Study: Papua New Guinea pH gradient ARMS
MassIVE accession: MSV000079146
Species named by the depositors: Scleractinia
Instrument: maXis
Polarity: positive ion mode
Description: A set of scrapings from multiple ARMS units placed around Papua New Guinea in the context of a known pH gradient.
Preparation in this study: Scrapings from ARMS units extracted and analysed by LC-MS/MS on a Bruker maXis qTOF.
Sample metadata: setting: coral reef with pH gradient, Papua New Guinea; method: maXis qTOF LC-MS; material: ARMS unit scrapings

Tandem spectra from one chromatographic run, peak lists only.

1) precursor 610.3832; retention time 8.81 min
158.961:19 184.084:15 200.954:48 226.947:11 248.102:15 249.147:12 265.136:14 268.943:21 290.157:11 294.943:16 311.861:12 336.928:100 337.233:11 364.983:12 404.918:20 408.993:12 421.904:11 472.894:11 474.926:11 485.173:12 502.861:12 515.891:11 576.381:44 576.883:26 577.293:11 577.380:32 582.891:11 608.435:11

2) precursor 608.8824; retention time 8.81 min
158.963:13 195.093:11 200.952:100 202.950:12 203.102:15 226.956:16 230.930:14 242.919:10 242.941:11 251.145:10 268.941:13 268.967:11 270.867:13 289.154:19 293.127:18 299.158:11 301.220:16 310.923:12 336.926:13 475.273:11 563.320:10 576.393:66 576.888:16 577.083:17 577.379:12 577.389:12 577.884:14 606.388:14

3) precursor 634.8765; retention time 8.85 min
90.973:9 105.070:11 158.964:22 173.025:9 174.949:9 181.158:9 184.073:10 190.916:12 200.955:10 226.950:100 228.957:11 234.153:9 316.386:10 357.185:10 362.913:12 362.940:8 375.378:9 379.155:9 430.920:17 431.925:9 449.391:27 450.387:8 462.372:9 555.385:9 597.366:10 598.884:13 631.479:8 632.444:10

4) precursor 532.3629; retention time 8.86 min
175.956:9 223.128:4 226.948:8 235.214:7 242.938:8 243.953:5 262.918:7 317.116:4 326.893:8 327.109:7 330.252:7 330.932:6 336.933:8 357.159:7 397.258:7 399.816:5 403.374:8 428.729:6 430.907:5 459.326:7 464.166:5 465.389:7 473.301:11 483.386:8 527.121:8 527.724:4 530.387:5 532.361:100

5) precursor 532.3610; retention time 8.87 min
137.134:4 158.962:6 201.053:4 226.950:4 237.141:4 243.953:5 270.981:4 271.981:5 282.880:4 299.158:4 329.894:4 330.245:5 343.057:6 353.224:4 362.930:6 366.905:6 401.118:5 430.924:5 465.324:6 471.280:5 473.292:7 473.330:6 485.312:4 517.460:4 529.398:8 530.282:6 530.369:4 532.356:100

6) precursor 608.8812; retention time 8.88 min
129.991:11 135.008:11 158.967:12 161.094:18 184.073:11 200.954:100 216.920:13 220.026:14 226.950:13 247.165:15 249.156:12 268.941:12 304.892:13 309.034:14 310.940:14 336.924:33 338.234:15 338.974:13 375.937:18 449.175:15 514.318:12 515.248:13 564.406:14 576.370:14 605.408:11 606.275:11 607.287:13 607.348:13

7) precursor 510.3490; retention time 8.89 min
104.107:10 140.063:7 158.964:6 200.947:8 226.954:10 236.932:5 239.962:8 265.963:9 279.190:7 288.870:10 296.146:7 308.950:7 336.925:4 336.954:8 357.151:7 362.937:11 371.187:5 411.278:6 421.233:9 470.326:5 472.292:7 474.262:6 491.011:6 506.244:9 507.400:6 508.320:8 508.537:9 510.345:100

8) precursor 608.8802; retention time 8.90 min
158.967:11 171.106:14 200.953:100 201.960:8 226.953:13 235.122:9 265.963:11 268.944:14 268.987:8 270.984:11 281.920:10 336.925:16 337.923:11 380.924:9 389.214:8 405.270:17 441.900:9 447.919:8 461.225:11 483.272:8 490.253:9 510.872:8 532.374:10 547.255:12 547.293:10 562.531:9 606.451:9 607.290:78

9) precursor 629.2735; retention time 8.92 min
104.103:10 156.134:11 173.083:8 200.954:25 218.925:10 225.130:7 226.962:13 270.982:10 272.974:8 288.920:12 291.919:7 309.171:8 317.194:10 331.204:9 336.915:14 355.062:9 362.932:15 363.224:13 373.834:7 424.159:10 462.984:15 498.404:7 538.125:13 622.341:6 625.652:6 626.384:9 627.325:8 629.271:100

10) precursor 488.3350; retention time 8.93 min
136.113:12 175.034:15 192.975:18 200.955:25 216.921:31 218.927:16 226.952:43 243.941:13 265.961:14 286.113:10 290.106:7 336.920:14 412.142:9 420.348:11 423.156:13 485.383:6 486.260:14 486.374:21 488.335:100

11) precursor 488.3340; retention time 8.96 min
135.005:5 151.136:6 158.965:5 200.944:6 214.972:5 216.917:6 216.940:7 219.124:6 226.956:6 249.221:6 253.956:4 286.897:4 309.895:6 322.275:6 336.928:12 349.266:6 373.252:6 420.290:5 422.238:6 435.779:4 485.097:5 485.237:4 485.299:5 485.812:4 486.354:5 486.738:6 486.777:6 488.333:100

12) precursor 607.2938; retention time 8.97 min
135.008:11 195.004:15 200.954:58 226.957:30 235.131:13 241.005:13 252.882:11 265.967:10 268.937:19 292.159:10 299.922:13 301.167:10 301.237:18 336.925:10 339.832:11 349.281:12 378.918:16 401.165:11 413.205:11 414.346:15 540.315:12 547.260:25 548.283:12 576.398:14 578.229:15 604.477:12 605.269:39 607.294:100

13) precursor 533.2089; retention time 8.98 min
107.968:13 158.964:10 174.129:12 226.954:12 281.947:10 285.931:14 311.140:15 329.246:100 330.245:23 332.668:7 342.261:16 360.774:6 397.233:10 415.331:8 450.348:8 465.384:15 471.254:14 473.269:8 473.308:9 474.439:14 506.790:4 514.426:8 515.243:7 530.809:11 531.235:4 531.309:7 531.385:10

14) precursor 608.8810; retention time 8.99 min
158.961:14 200.953:100 224.133:21 226.950:31 228.955:6 251.176:13 268.946:16 329.170:8 329.238:20 336.920:28 360.232:13 397.248:14 405.846:10 423.395:13 447.909:8 456.334:15 460.219:13 470.273:11 539.453:12 547.265:14 550.277:17 563.426:15 594.278:9 605.415:27 606.268:12 606.503:7 607.279:38 607.346:10

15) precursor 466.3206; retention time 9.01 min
128.951:13 187.033:15 200.951:9 226.947:13 262.933:9 263.705:9 265.965:9 329.243:27 330.249:19 331.242:10 337.110:9 401.240:5 401.930:6 428.319:9 463.346:9 464.259:11 464.340:9 464.379:10 466.316:100

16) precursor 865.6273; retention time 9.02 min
173.134:12 200.951:7 226.951:10 251.188:13 329.235:7 336.924:9 362.912:9 404.960:7 448.891:8 472.904:8 488.881:6 502.899:6 526.885:13 583.858:8 592.794:6 592.848:6 593.371:5 621.310:6 658.132:7 668.825:6 748.060:5 763.109:7 765.596:5 766.730:6 796.614:9 844.779:6 860.895:5 865.616:100

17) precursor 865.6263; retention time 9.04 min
226.953:15 253.291:10 285.218:14 336.936:17 336.977:13 385.193:20 430.924:17 491.232:10 496.295:9 502.999:10 508.374:10 524.816:10 540.881:16 541.885:13 552.836:11 592.017:11 592.807:9 598.869:12 624.835:17 624.900:10 660.348:14 660.782:14 684.473:10 779.199:12 850.861:10 857.375:11 862.581:13 865.630:100

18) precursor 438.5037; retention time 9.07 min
113.096:6 115.011:6 128.954:6 173.073:3 200.955:8 249.109:8 270.321:4 271.316:6 325.273:4 358.153:6 373.231:5 379.179:4 429.081:4 434.838:5 438.508:100

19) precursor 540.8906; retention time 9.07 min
129.989:7 134.997:9 158.967:10 163.071:13 174.952:8 200.953:100 226.953:21 235.108:9 257.171:10 275.152:7 284.134:8 309.172:13 336.930:9 338.115:8 352.425:5 354.194:11 374.916:9 422.866:8 437.199:10 451.271:6 473.869:8 479.208:9 520.567:3 538.616:9

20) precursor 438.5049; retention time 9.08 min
111.055:4 123.042:3 123.079:4 125.003:3 137.095:5 139.109:5 173.080:3 174.950:10 242.283:7 243.285:5 257.218:4 267.084:5 270.320:6 284.328:3 293.131:4 300.081:4 327.243:4 338.312:4 363.304:4 371.187:3 376.220:3 379.209:6 438.504:100

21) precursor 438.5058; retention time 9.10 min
179.102:3 186.183:1 186.215:2 187.224:2 200.952:2 214.252:5 215.256:3 242.281:6 270.314:3 286.019:1 292.882:3 299.210:3 303.165:2 305.174:2 316.907:2 369.193:1 371.161:3 387.819:3 394.850:2 435.452:1 436.383:1 436.915:1 438.505:100

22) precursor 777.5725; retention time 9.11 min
183.119:9 196.073:8 221.040:8 223.090:10 226.953:18 228.963:6 336.930:8 337.928:7 355.022:7 362.929:7 369.897:9 374.885:8 378.920:6 424.320:9 439.190:7 446.906:10 472.889:7 493.083:6 497.787:6 498.902:6 515.887:6 582.859:12 583.868:8 585.268:7 675.889:8 692.851:9 711.848:7 777.568:100

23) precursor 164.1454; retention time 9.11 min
94.067:16 108.965:16 117.059:14 119.833:16 120.079:18 122.096:17 132.081:19 134.096:43 135.104:100 136.108:17 148.114:19 149.084:13 149.121:50 162.134:13 164.148:21

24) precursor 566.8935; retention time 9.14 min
130.075:8 133.100:14 137.090:9 149.132:9 158.964:41 171.120:14 173.132:8 175.115:8 176.149:10 187.143:8 195.121:8 201.130:11 209.136:10 226.953:100 245.133:9 261.153:8 283.293:8 295.203:9 298.233:8 351.204:9 387.227:9 391.228:10 458.354:8 498.364:8 499.009:10 536.267:9 537.263:9 565.354:9

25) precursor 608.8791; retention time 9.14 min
158.967:9 200.953:100 201.020:9 201.955:12 202.951:11 226.950:11 240.133:10 242.932:7 243.180:10 267.205:9 269.787:8 270.984:20 273.148:13 289.151:11 311.239:11 336.930:9 351.241:10 399.224:8 404.917:9 422.338:9 430.917:11 473.314:10 506.205:8 514.888:8 538.301:12 548.335:8 606.448:7 607.300:7

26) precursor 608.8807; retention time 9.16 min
200.953:100 200.986:5 201.966:10 202.963:22 202.988:12 226.956:29 233.119:7 267.214:18 270.003:9 270.985:14 276.153:6 336.927:9 337.927:16 353.220:10 363.240:15 393.301:14 395.297:12 422.980:9 454.120:8 538.329:13 547.280:14 548.279:12 575.812:11 605.276:13 605.389:10 606.396:12 607.281:13

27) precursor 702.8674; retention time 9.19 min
158.961:17 179.107:6 216.920:9 226.952:100 265.967:6 268.299:9 294.936:7 303.268:7 311.243:7 313.268:7 331.219:10 360.338:20 361.331:25 362.927:39 363.244:9 363.297:6 365.146:12 393.214:8 393.313:7 414.278:8 416.867:8 427.922:10 430.913:22 446.438:8 495.170:7 498.910:6 529.335:7 660.579:8

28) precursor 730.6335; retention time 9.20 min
216.923:4 226.951:20 264.129:4 265.969:5 281.196:4 294.939:4 336.921:5 338.121:5 339.124:4 340.129:5 343.186:4 360.327:7 361.175:4 362.929:4 393.299:100 393.371:5 394.298:26 394.904:4 395.293:5 396.294:4 408.345:5 413.266:4 414.256:4 415.255:4 433.348:5 434.870:5 525.285:4 664.938:5

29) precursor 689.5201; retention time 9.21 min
184.078:10 195.140:15 216.925:11 217.103:17 226.948:17 227.955:9 282.897:11 298.260:10 319.230:11 329.236:10 333.955:9 336.941:8 347.231:8 362.931:10 406.164:8 411.044:8 413.269:13 446.888:8 447.906:11 468.881:9 472.902:12 484.375:8 540.871:9 570.883:10 609.813:9 619.350:8 687.584:9 689.516:100

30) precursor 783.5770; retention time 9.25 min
168.074:8 184.075:8 226.953:21 239.972:8 242.946:7 269.071:6 270.975:6 277.997:8 362.928:8 363.083:7 378.906:8 381.302:12 393.297:100 394.300:46 395.302:7 413.266:36 414.192:7 414.273:33 415.276:12 429.409:7 447.904:8 466.828:7 481.344:7 514.890:10 580.529:6 582.859:8 650.899:7 724.511:6

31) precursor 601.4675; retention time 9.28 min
155.111:7 158.964:17 200.954:18 215.092:6 226.954:15 242.922:6 259.909:4 262.918:5 265.973:4 336.915:8 362.925:7 369.881:7 393.297:3 395.099:5 397.198:6 414.250:3 415.369:6 430.821:7 430.912:3 451.393:4 513.254:9 532.352:5 552.368:7 576.862:5 598.573:5 598.933:11 599.454:9 601.464:100

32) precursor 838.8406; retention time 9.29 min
107.968:15 184.065:28 200.946:18 226.949:45 227.955:13 243.939:18 265.960:14 294.938:15 299.237:13 343.227:19 362.925:65 363.924:13 393.304:13 396.900:17 430.917:100 431.917:34 452.230:18 489.883:13 498.896:24 498.925:15 503.365:18 505.273:19 563.853:18 566.873:14 598.835:15 642.403:15 777.539:14 821.027:15

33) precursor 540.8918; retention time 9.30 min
129.993:13 132.988:9 133.983:10 134.999:13 158.963:16 173.080:12 174.960:9 200.953:100 201.090:7 201.960:7 226.955:21 235.131:8 267.090:10 270.987:15 310.881:8 311.319:6 311.896:10 360.328:8 365.161:8 393.296:9 405.246:14 407.300:7 436.486:8 474.826:9 485.286:10 532.700:10 537.589:8 539.224:8

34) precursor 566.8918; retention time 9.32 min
90.977:9 146.102:13 158.965:43 159.118:7 189.159:9 197.133:8 199.153:10 221.134:6 223.149:7 226.951:100 227.949:7 238.168:8 239.189:7 247.149:8 249.168:9 294.942:8 295.092:6 305.201:11 314.198:6 349.281:10 362.933:7 364.925:6 441.326:6 462.328:7 507.221:7 532.365:10 533.380:6 564.425:7

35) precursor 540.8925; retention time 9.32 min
107.966:9 129.989:16 130.880:20 158.967:12 182.174:10 195.096:18 198.987:22 200.839:10 200.954:100 201.951:16 201.980:18 226.880:16 226.955:29 244.037:18 252.873:9 270.978:13 283.255:15 337.854:20 337.927:17 340.915:11 355.122:15 360.937:12 373.168:10 379.232:15 509.433:13 538.785:20 539.286:18 539.381:10

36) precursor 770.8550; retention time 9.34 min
184.071:13 226.949:11 294.929:11 362.927:31 363.934:9 381.295:11 413.279:18 430.912:100 434.002:9 440.849:10 472.909:14 475.284:8 476.022:13 496.848:14 498.898:63 499.900:9 500.786:14 505.151:10 566.901:20 568.882:10 582.865:8 595.798:8 634.874:16 639.388:9 682.218:9 767.348:9 767.581:12 768.584:11

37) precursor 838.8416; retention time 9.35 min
158.964:10 161.083:9 184.067:28 200.954:9 226.950:34 242.924:11 305.211:11 337.169:9 362.923:38 400.113:11 420.881:10 430.913:100 431.916:10 444.403:11 461.938:13 484.329:12 498.898:51 499.807:12 500.091:9 502.939:12 516.902:10 539.999:11 566.904:22 570.839:9 702.852:16 707.883:13 773.574:10 778.825:10

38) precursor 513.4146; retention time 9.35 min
158.976:7 174.933:7 174.962:5 175.953:9 184.072:7 226.953:6 264.921:6 269.080:6 300.911:6 308.886:8 311.308:6 320.857:2 322.871:4 336.818:4 351.161:3 443.263:6 451.217:6 479.262:6 513.409:100

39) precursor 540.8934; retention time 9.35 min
134.996:12 158.961:14 197.980:19 200.952:100 203.248:6 226.949:13 233.093:14 239.010:12 267.965:13 287.102:5 290.216:9 336.917:5 368.384:13 432.792:8 465.113:10 538.569:10 539.292:14

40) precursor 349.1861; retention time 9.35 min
214.995:11 219.117:9 232.053:8 235.143:15 305.367:5 336.161:10 347.163:9 347.282:14 349.183:100

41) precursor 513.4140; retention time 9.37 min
104.109:11 128.954:14 158.965:31 175.957:13 176.974:9 200.951:11 226.793:9 226.958:9 228.089:4 242.927:10 243.154:5 243.937:12 246.920:4 259.110:10 259.915:11 280.131:7 289.143:11 317.320:8 376.330:5 381.043:6 382.700:9 383.331:8 424.260:4 500.238:10 510.546:10 513.407:100

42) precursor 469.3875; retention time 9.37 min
92.873:6 129.989:13 200.955:27 226.948:6 265.959:5 352.875:5 368.740:3 380.325:3 381.191:9 437.242:5 438.237:6 466.823:6 467.382:5 469.384:100

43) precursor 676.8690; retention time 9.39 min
158.964:28 198.956:13 200.950:52 226.952:11 227.960:12 263.121:10 265.959:11 270.976:13 336.928:43 338.955:11 362.936:12 404.914:100 407.167:14 407.272:23 414.269:12 430.915:13 438.346:13 472.900:15 497.825:11 540.886:20 582.864:12 583.890:12 591.329:14 608.894:11 656.083:14 672.745:21 673.359:12 673.478:16

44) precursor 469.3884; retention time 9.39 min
129.983:9 164.931:6 197.978:9 200.958:10 226.954:13 245.120:7 261.107:8 263.143:6 268.879:10 286.311:6 335.126:6 398.078:4 399.203:12 407.247:5 426.202:5 429.264:5 431.287:8 449.335:8 466.273:9 467.546:5 469.385:100

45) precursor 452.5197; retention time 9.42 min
158.966:9 173.103:8 194.102:16 200.955:14 226.949:18 228.273:9 237.220:14 242.277:10 316.003:12 377.157:9 385.165:10 385.235:14 386.776:15 413.269:11 414.253:14 450.204:10 452.518:100

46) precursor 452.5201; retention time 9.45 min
95.084:9 134.015:8 200.963:7 212.238:8 223.146:12 226.251:8 228.264:7 249.077:9 254.769:3 294.150:9 349.263:7 413.262:9 423.235:9 435.227:6 438.205:3 450.450:4 452.521:100

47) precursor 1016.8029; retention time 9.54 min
158.962:21 200.953:27 226.955:100 227.958:18 242.931:23 265.960:20 293.123:22 294.946:43 396.191:22 401.943:21 403.322:18 422.869:19 430.913:35 455.248:26 470.957:24 540.883:40 544.009:20 566.887:17 605.879:20 608.605:17 608.871:33 609.887:34 610.885:25 676.862:43 700.951:17 744.849:19 770.839:18 862.786:20

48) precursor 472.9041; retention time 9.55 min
54.012:13 129.985:12 135.004:26 158.963:19 181.059:20 200.067:16 200.951:100 201.960:11 209.081:11 217.075:11 226.948:13 230.930:20 287.151:14 308.909:13 332.302:12 438.168:9 470.379:11 471.277:15 471.321:20

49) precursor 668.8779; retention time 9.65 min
158.964:33 226.951:100 228.063:17 249.152:19 258.909:16 294.935:21 326.895:18 337.202:21 356.338:15 362.928:49 396.876:15 400.906:16 424.901:23 430.916:28 447.881:18 462.884:21 466.527:15 498.900:14 503.154:19 531.258:15 531.878:14 533.817:16 540.990:20 550.456:17 564.103:14 566.915:21 634.861:18 666.637:23

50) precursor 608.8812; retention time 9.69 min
125.056:10 129.985:19 134.999:15 158.965:33 175.957:11 181.043:12 200.953:100 201.964:11 226.951:33 238.114:11 243.948:11 270.983:10 298.911:14 335.047:9 336.926:58 337.931:9 362.922:11 378.921:19 388.840:9 398.910:9 427.861:11 430.929:11 474.883:11 485.392:10 582.892:12 605.576:10 606.409:10 606.504:12

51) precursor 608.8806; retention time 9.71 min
158.965:10 198.959:12 200.952:100 226.950:41 236.127:9 242.135:8 242.926:11 265.957:9 268.970:10 270.719:9 270.975:8 271.004:8 271.995:9 294.939:11 327.159:12 336.928:74 337.935:16 378.926:11 381.922:9 401.924:9 402.937:9 404.917:65 417.338:8 430.895:9 446.887:9 447.911:14 498.906:12 582.867:9
